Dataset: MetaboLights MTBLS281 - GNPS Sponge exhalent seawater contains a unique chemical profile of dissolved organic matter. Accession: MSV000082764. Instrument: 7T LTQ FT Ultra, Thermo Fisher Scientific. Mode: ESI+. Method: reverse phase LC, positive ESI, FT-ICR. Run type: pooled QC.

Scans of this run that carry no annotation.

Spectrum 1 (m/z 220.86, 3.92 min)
# m/e	rel_int [%]
147.077	4
160.165	3
174.111	7
175.007	100
176.082	9
177.085	7
178.070	3
179.073	3
190.088	2
191.110	2
192.052	3
193.132	5
202.023	21
203.094	51
203.988	10

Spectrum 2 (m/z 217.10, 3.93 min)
# m/e	rel_int [%]
129.008	10
130.052	7
141.966	12
143.007	8
144.890	11
155.110	23
158.051	16
170.916	9
171.984	18
173.047	61
173.878	19
174.950	17
180.868	9
184.112	6
185.039	7
186.069	7
189.154	26
190.211	7
198.058	34
199.048	100
200.051	40
208.136	9

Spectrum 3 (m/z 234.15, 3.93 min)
# m/e	rel_int [%]
148.016	5
150.005	3
161.113	2
162.171	3
163.171	3
173.969	5
174.893	4
176.186	4
177.104	3
188.064	11
189.114	8
190.099	14
191.036	5
192.188	4
198.131	2
203.112	3
203.997	3
206.104	7
216.058	100
217.033	16
218.950	3
225.214	4

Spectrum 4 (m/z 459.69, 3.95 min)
# m/e	rel_int [%]
370.256	3
379.041	3
395.183	3
397.136	7
398.189	3
399.142	3
400.171	5
405.034	4
406.202	6
413.106	9
413.983	11
415.145	16
416.180	9
422.987	10
424.061	17
424.863	12
426.984	4
430.141	3
441.047	100
442.083	75
442.977	20
450.481	3

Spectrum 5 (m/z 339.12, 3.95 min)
# m/e	rel_int [%]
265.030	2
275.183	3
275.991	2
277.116	7
278.055	2
279.097	5
280.045	2
293.093	13
294.087	3
295.130	10
303.074	7
303.930	3
311.107	4
320.177	7
321.041	100
322.043	16

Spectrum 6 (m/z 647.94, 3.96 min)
# m/e	rel_int [%]
413.254	6
476.166	6
508.180	8
515.049	10
568.125	8
584.864	9
586.196	12
589.201	8
593.223	12
594.244	8
595.214	7
602.220	12
603.107	16
603.643	6
604.200	26
611.211	7
612.163	26
612.834	20
629.167	75
630.097	100
631.140	24
638.901	6

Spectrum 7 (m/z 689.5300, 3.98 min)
# m/e	rel_int [%]
298.285	4
412.222	4
427.273	5
501.385	7
527.752	5
559.033	9
601.528	4
616.990	4
617.928	4
627.108	5
628.152	10
635.514	9
642.544	10
643.145	14
644.892	16
646.381	5
653.028	20
653.736	8
654.341	4
671.109	100
672.041	20
680.276	5

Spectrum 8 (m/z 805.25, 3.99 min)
# m/e	rel_int [%]
299.036	6
310.267	8
362.974	8
437.301	8
453.089	7
517.175	7
524.925	8
584.820	5
592.172	7
599.318	8
604.188	8
722.976	9
725.373	7
752.556	18
755.007	9
758.960	7
761.360	9
762.447	7
768.980	37
786.164	6
787.111	100
788.240	11

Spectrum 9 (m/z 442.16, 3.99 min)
# m/e	rel_int [%]
339.283	2
353.163	3
354.045	2
363.262	4
378.099	8
379.068	3
380.223	10
381.313	5
382.395	4
383.125	4
389.123	3
395.113	5
396.053	11
397.158	7
398.113	17
399.132	3
406.060	17
407.113	16
412.102	3
423.204	20
424.141	100
425.111	46

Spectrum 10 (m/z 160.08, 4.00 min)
# m/e	rel_int [%]
87.977	10
89.966	2
96.871	9
97.932	6
99.992	14
110.073	3
110.958	2
114.082	16
116.053	9
117.939	25
118.913	10
124.000	2
130.056	10
132.086	22
141.990	100
142.993	26
150.947	3

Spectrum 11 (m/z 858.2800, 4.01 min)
# m/e	rel_int [%]
355.220	35
450.313	25
486.233	19
549.295	25
561.119	20
599.320	22
625.051	22
638.273	40
641.932	25
647.313	21
659.660	42
662.614	54
683.940	41
689.656	38
766.037	17
777.846	47
811.922	46
814.049	46
821.979	37
837.968	23
839.988	100
858.268	44

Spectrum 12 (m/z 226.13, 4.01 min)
# m/e	rel_int [%]
84.011	10
126.026	3
138.099	2
152.126	3
162.125	3
163.026	3
164.024	5
164.980	4
166.058	6
168.086	6
180.145	11
182.094	8
183.175	3
184.002	4
184.963	2
190.052	5
191.113	5
196.148	4
198.084	8
207.027	3
207.983	100
209.014	69

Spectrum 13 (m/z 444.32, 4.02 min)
# m/e	rel_int [%]
288.098	2
355.111	3
355.997	3
382.165	5
383.232	4
384.222	4
391.063	4
398.048	9
399.081	10
400.158	11
401.153	6
402.143	2
408.102	14
409.104	21
412.091	3
425.502	2
426.129	100
427.001	54
435.684	3

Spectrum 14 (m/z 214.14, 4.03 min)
# m/e	rel_int [%]
126.096	3
135.997	13
139.997	5
141.841	6
150.103	4
154.096	14
157.967	21
165.854	2
168.028	27
169.142	4
170.050	4
172.194	4
177.922	15
179.034	3
181.929	2
186.137	7
195.088	3
196.085	100
197.020	8
205.249	5

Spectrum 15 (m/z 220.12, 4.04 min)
# m/e	rel_int [%]
116.021	4
146.052	5
147.155	3
159.922	6
160.996	3
174.155	14
176.052	16
177.078	4
178.210	4
184.115	17
188.144	5
189.001	2
191.143	2
192.035	6
201.050	4
202.067	100
202.949	8

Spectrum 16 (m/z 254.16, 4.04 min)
# m/e	rel_int [%]
164.153	2
176.210	2
180.131	2
191.125	3
192.165	4
194.136	9
195.086	3
208.106	12
209.052	100
210.044	5
218.094	5
226.230	3
235.133	9
236.097	68
237.063	11

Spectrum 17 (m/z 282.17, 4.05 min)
# m/e	rel_int [%]
150.060	3
164.037	3
178.109	2
182.220	3
194.021	3
204.201	4
208.083	5
210.140	3
218.182	4
220.023	4
221.138	4
221.987	14
236.094	14
237.181	3
238.121	10
240.146	5
246.099	7
250.071	4
252.202	5
254.154	6
264.064	100
265.032	14

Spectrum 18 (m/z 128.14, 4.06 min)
# m/e	rel_int [%]
68.895	3
71.985	10
82.989	89
83.948	4
84.874	3
85.871	12
99.897	6
100.965	16
110.032	9
110.998	100

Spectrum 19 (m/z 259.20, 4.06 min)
# m/e	rel_int [%]
93.992	3
111.946	100
130.038	3
171.029	5
172.059	4
181.911	3
187.167	2
189.140	10
195.166	3
199.989	18
212.992	6
214.066	4
215.091	2
216.210	2
217.951	2
223.148	3
231.049	7
240.982	49
241.983	19
249.772	3

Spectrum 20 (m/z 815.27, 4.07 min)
# m/e	rel_int [%]
356.973	17
465.902	13
497.390	12
497.915	18
560.015	20
574.075	12
655.176	18
668.978	18
694.608	33
707.914	12
710.278	24
711.152	17
718.504	20
735.296	18
750.808	12
761.268	12
766.080	20
771.156	59
779.294	49
783.142	15
787.527	17
797.128	100

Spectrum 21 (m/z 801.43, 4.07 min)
# m/e	rel_int [%]
341.076	27
348.988	14
352.198	13
405.205	20
415.169	13
418.145	12
540.660	15
578.885	19
585.286	13
613.321	24
641.606	16
685.748	13
692.870	17
721.723	20
737.226	14
757.206	30
765.091	25
771.446	12
779.231	13
783.172	100
784.219	11
792.255	15

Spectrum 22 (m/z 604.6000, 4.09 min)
# m/e	rel_int [%]
298.333	3
407.186	3
476.181	5
523.192	4
524.092	4
530.990	4
540.963	3
542.185	9
543.152	8
550.171	5
551.137	5
557.595	4
559.133	8
560.130	19
561.214	12
564.873	6
567.982	13
568.949	31
582.008	4
586.051	100
587.159	84
595.870	5

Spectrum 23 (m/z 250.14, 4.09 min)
# m/e	rel_int [%]
136.164	3
161.972	3
176.078	4
188.127	4
189.023	3
189.975	5
191.037	6
192.079	4
194.016	2
200.938	4
204.092	11
205.023	7
206.106	13
207.187	3
208.121	3
214.102	4
218.030	3
219.177	3
222.147	5
232.021	78
233.040	22
250.142	100

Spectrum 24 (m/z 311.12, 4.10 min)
# m/e	rel_int [%]
181.985	7
223.175	4
236.218	3
247.059	3
249.040	7
250.143	4
251.173	6
252.203	4
265.010	14
266.118	6
267.147	16
275.139	8
275.994	2
279.091	3
283.173	6
293.090	100
294.028	21
302.273	3

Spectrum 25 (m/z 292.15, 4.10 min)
# m/e	rel_int [%]
96.005	3
128.105	5
228.152	3
230.167	3
232.080	3
246.104	7
247.032	3
248.062	5
256.081	5
273.107	4
274.126	100
275.079	12

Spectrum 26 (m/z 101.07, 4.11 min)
# m/e	rel_int [%]
54.969	3
58.011	3
59.911	100
71.930	5
72.981	4
73.971	23
82.896	60
83.940	23

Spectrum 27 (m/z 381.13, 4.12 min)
# m/e	rel_int [%]
273.152	2
295.221	3
307.164	4
317.138	3
319.176	8
320.147	4
335.088	6
336.208	3
337.090	11
345.197	14
346.163	2
349.029	2
353.092	3
363.096	100
364.139	20

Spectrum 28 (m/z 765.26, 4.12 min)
# m/e	rel_int [%]
277.127	8
357.145	9
372.926	9
395.078	7
408.451	9
423.329	5
424.173	5
493.151	16
588.798	8
682.948	5
702.654	30
703.346	14
703.848	10
711.855	17
718.898	10
721.163	19
725.182	16
729.132	7
730.135	12
747.229	100
747.930	26
749.306	14

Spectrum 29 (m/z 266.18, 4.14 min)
# m/e	rel_int [%]
150.062	2
163.991	3
165.981	4
173.993	3
176.115	2
192.085	2
200.996	5
202.094	3
204.040	6
205.126	3
206.145	10
208.182	5
210.190	2
220.039	16
222.043	15
223.988	2
230.113	4
234.074	3
238.139	7
248.100	100
249.021	11

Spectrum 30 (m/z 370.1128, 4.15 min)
# m/e	rel_int [%]
290.190	4
295.212	2
298.145	2
306.102	2
307.132	3
308.082	7
309.168	3
310.124	5
310.983	2
316.083	3
323.064	3
324.125	9
325.100	5
326.184	8
327.253	2
333.134	4
334.039	13
335.005	5
340.206	2
351.200	32
352.141	100
353.025	26

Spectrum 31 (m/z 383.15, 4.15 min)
# m/e	rel_int [%]
303.257	2
319.218	4
321.186	6
323.176	4
324.118	3
329.042	3
337.151	15
338.067	4
339.154	12
347.064	12
348.038	2
351.090	2
355.172	4
364.373	2
365.102	100
366.118	17

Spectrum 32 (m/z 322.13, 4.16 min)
# m/e	rel_int [%]
248.207	2
250.302	2
258.163	3
260.119	5
261.194	3
262.173	6
263.089	2
264.205	2
266.120	2
268.157	2
276.182	13
277.107	8
278.089	15
286.055	9
286.969	4
290.116	4
292.013	3
294.197	2
304.109	100
305.054	16

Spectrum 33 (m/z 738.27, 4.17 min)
# m/e	rel_int [%]
446.303	14
499.427	9
504.814	13
518.572	11
525.338	8
526.871	9
542.664	8
647.534	10
650.437	9
658.099	14
659.191	19
674.203	9
685.470	12
692.243	11
693.568	9
694.199	30
695.485	8
702.228	35
707.139	13
720.284	100
721.050	15
728.983	25

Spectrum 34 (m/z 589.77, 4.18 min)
# m/e	rel_int [%]
479.560	4
486.177	4
501.153	8
509.230	9
524.968	4
528.301	12
531.115	3
535.220	3
536.815	6
542.625	8
543.345	4
545.108	13
546.017	21
553.167	27
554.024	30
554.874	7
562.275	7
571.134	90
572.135	100
573.079	24
580.256	4
581.334	3

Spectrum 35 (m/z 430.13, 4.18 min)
# m/e	rel_int [%]
315.047	2
332.193	2
340.035	3
341.988	2
349.007	2
350.129	5
367.161	5
368.082	7
369.229	6
370.163	4
377.089	7
384.121	10
385.125	11
386.188	11
387.064	2
394.004	15
395.024	27
399.951	3
402.246	3
411.170	17
412.108	100
413.030	52

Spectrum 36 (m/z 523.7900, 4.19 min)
# m/e	rel_int [%]
435.188	4
443.252	3
452.169	5
459.973	3
461.019	9
462.192	7
463.237	6
469.237	4
471.246	5
477.170	9
478.181	14
479.163	20
480.072	6
487.030	13
488.085	14
489.077	13
493.369	9
505.135	88
506.105	100
507.164	18
514.171	5
514.893	12

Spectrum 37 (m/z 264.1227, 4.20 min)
# m/e	rel_int [%]
158.146	3
174.178	2
176.135	3
188.074	10
190.141	2
191.107	3
200.125	2
202.083	2
204.104	9
205.081	7
206.100	3
218.063	20
219.108	4
220.085	45
222.102	3
228.122	8
231.964	2
234.095	3
236.013	8
246.050	100
247.057	14
264.123	38

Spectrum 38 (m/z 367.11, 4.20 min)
# m/e	rel_int [%]
277.230	3
293.218	2
303.142	3
305.117	7
306.083	6
307.108	4
308.143	4
320.294	4
321.127	15
322.141	7
323.163	11
324.216	3
330.132	2
331.128	9
332.205	3
337.004	3
348.166	31
349.111	100
350.136	20

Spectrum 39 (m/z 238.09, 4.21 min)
# m/e	rel_int [%]
113.887	3
138.031	3
148.077	2
149.904	3
154.165	4
161.027	3
163.081	2
176.020	5
178.109	5
178.946	34
180.102	6
182.029	4
187.118	5
192.188	8
194.177	6
196.208	2
203.106	2
206.044	2
210.007	5
219.129	4
220.020	100
221.018	12

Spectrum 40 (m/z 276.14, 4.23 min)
# m/e	rel_int [%]
182.095	3
185.053	3
194.029	2
202.148	3
204.132	4
212.049	4
214.091	5
216.034	8
217.067	6
220.080	3
230.018	22
231.218	4
232.022	18
233.077	6
234.117	3
235.250	2
240.155	5
241.056	3
246.209	3
248.095	8
258.119	100
259.140	24

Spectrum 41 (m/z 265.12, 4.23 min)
# m/e	rel_int [%]
203.096	4
206.150	2
219.078	17
220.002	2
221.075	14
233.151	2
235.143	2
237.185	4
247.097	100
248.137	9

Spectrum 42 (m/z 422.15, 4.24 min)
# m/e	rel_int [%]
251.143	3
340.146	2
342.117	3
358.919	3
360.054	9
361.188	3
362.141	7
363.015	2
368.913	5
376.189	12
377.224	4
378.179	14
379.357	4
386.171	12
386.999	12
390.069	2
394.006	3
403.290	6
404.149	100
405.047	28
413.232	2

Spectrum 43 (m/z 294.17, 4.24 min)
# m/e	rel_int [%]
128.084	4
164.196	3
207.027	2
208.064	5
216.072	3
220.060	4
222.112	4
230.068	4
232.026	6
233.027	4
234.099	6
247.162	2
248.134	17
249.053	5
250.126	15
252.207	5
258.114	9
262.158	2
266.167	5
275.189	20
276.044	100
277.154	27

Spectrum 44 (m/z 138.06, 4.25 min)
# m/e	rel_int [%]
67.994	6
69.032	1
80.025	1
81.077	2
83.038	2
93.869	1
95.095	6
95.990	18
97.027	17
97.907	3
102.058	2
108.882	4
110.069	16
111.050	22
120.044	38
121.139	28
138.063	100

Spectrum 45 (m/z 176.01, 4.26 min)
# m/e	rel_int [%]
99.040	3
116.012	11
119.941	7
126.080	3
129.912	49
131.050	6
134.026	16
143.877	8
145.856	3
146.985	3
147.882	15
154.871	7
156.964	13
157.995	100
159.003	40
167.030	13

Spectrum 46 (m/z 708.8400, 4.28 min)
# m/e	rel_int [%]
288.923	6
372.086	5
466.071	6
500.292	5
530.005	5
561.268	9
610.949	5
626.586	6
636.023	6
646.136	6
647.004	16
655.352	11
662.391	6
663.048	8
664.189	25
665.255	13
672.092	34
673.066	21
673.905	10
690.093	74
691.013	100
699.736	8

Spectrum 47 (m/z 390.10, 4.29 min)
# m/e	rel_int [%]
203.914	3
260.170	3
319.201	3
326.094	3
327.116	4
328.289	6
330.249	3
331.113	4
344.147	12
345.015	4
346.142	25
346.828	3
348.239	3
354.128	11
355.023	14
358.121	3
359.907	4
362.082	4
371.299	5
372.084	100
373.005	41
380.678	6

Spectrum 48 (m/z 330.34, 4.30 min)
# m/e	rel_int [%]
174.146	3
232.074	3
243.148	3
248.114	4
252.179	3
266.109	4
268.124	4
270.031	6
271.145	3
284.165	11
285.148	6
286.114	10
287.273	3
294.189	12
295.074	8
300.167	3
302.094	3
303.050	3
312.060	100
313.044	48
313.981	5
321.398	4

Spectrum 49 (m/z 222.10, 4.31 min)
# m/e	rel_int [%]
72.905	6
101.940	21
105.006	3
129.854	5
144.965	3
146.932	4
147.934	100
161.887	5
164.000	6
174.983	3
176.019	13
177.010	6
178.133	8
179.046	5
179.964	9
189.930	4
192.115	4
194.019	6
203.114	12
204.027	57
205.048	13
207.143	9

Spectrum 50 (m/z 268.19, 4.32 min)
# m/e	rel_int [%]
168.043	3
182.091	3
189.999	3
194.075	7
206.169	3
208.091	12
209.190	2
222.022	14
223.077	3
224.038	7
232.095	6
232.956	2
236.113	2
240.064	7
250.120	100
251.034	11

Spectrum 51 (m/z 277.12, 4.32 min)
# m/e	rel_int [%]
161.136	2
177.102	2
190.074	3
191.095	3
203.084	3
205.112	4
206.060	2
215.214	3
217.187	4
218.191	3
231.130	26
232.028	8
233.083	13
235.222	10
241.079	3
245.129	4
247.222	3
249.081	6
258.202	7
259.125	100
260.117	26
267.973	2

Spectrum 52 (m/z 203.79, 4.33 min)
# m/e	rel_int [%]
120.024	5
126.077	16
142.000	7
143.047	8
145.941	5
146.908	7
156.968	13
158.051	13
160.086	10
161.063	17
162.029	25
163.111	6
168.015	9
171.029	10
174.165	9
175.033	26
176.012	14
181.209	6
185.050	49
186.058	100
187.036	20
189.116	11

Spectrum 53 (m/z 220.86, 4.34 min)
# m/e	rel_int [%]
134.119	4
136.040	8
148.111	5
150.954	5
158.044	4
159.962	6
161.991	7
164.036	5
165.109	4
174.213	14
175.029	17
176.131	13
177.046	26
178.023	8
190.119	6
192.158	13
193.063	8
202.050	55
203.040	100
204.190	11
205.197	5
211.929	5

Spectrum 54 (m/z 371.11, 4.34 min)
# m/e	rel_int [%]
295.178	3
309.114	5
310.140	3
311.089	3
324.088	4
325.185	6
326.132	7
327.302	7
328.167	3
329.187	2
334.118	6
334.977	16
336.106	4
339.085	4
342.039	2
343.210	4
352.160	28
353.044	100
354.060	26

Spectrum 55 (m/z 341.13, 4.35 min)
# m/e	rel_int [%]
154.187	2
223.168	3
253.070	4
261.010	3
263.218	2
277.096	2
279.043	4
280.110	4
281.258	8
294.103	2
295.061	16
296.028	6
297.107	9
298.122	3
305.026	15
305.878	4
313.348	3
322.201	8
323.036	100
324.075	28

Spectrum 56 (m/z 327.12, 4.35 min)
# m/e	rel_int [%]
238.074	3
239.105	3
247.180	3
253.165	2
263.224	3
264.184	2
265.148	9
266.129	5
267.038	6
268.002	3
270.094	2
281.179	15
282.010	7
283.139	13
284.093	3
291.103	14
292.159	3
295.070	3
308.096	2
308.989	100
309.664	10
310.284	18

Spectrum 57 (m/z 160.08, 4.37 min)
# m/e	rel_int [%]
57.976	20
86.050	8
88.012	14
97.967	6
100.085	75
108.985	4
111.857	3
113.099	2
113.888	8
115.894	5
117.962	17
127.893	11
141.932	100
142.997	31
145.048	5

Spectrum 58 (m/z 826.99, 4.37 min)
# m/e	rel_int [%]
416.397	10
478.391	11
486.077	14
534.039	16
538.886	10
602.093	11
655.411	12
662.401	10
700.992	14
702.395	13
708.359	17
738.043	14
772.710	16
783.170	62
790.700	20
791.449	9
792.030	14
807.748	25
808.375	100
809.044	74
809.980	14
817.369	24

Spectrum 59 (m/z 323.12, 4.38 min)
# m/e	rel_int [%]
180.108	2
233.217	2
259.189	2
261.075	5
262.200	4
263.077	6
264.070	2
276.988	14
278.071	8
279.026	12
287.171	6
288.069	3
293.098	5
295.079	3
304.118	3
305.091	100
306.031	16

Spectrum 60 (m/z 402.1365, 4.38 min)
# m/e	rel_int [%]
244.049	2
313.153	3
316.024	4
320.173	3
338.339	5
339.138	3
340.120	6
342.224	5
343.021	3
348.069	2
349.125	3
356.127	8
357.032	2
358.090	20
359.038	5
366.117	10
366.951	26
374.043	5
382.959	4
384.117	100
384.960	47
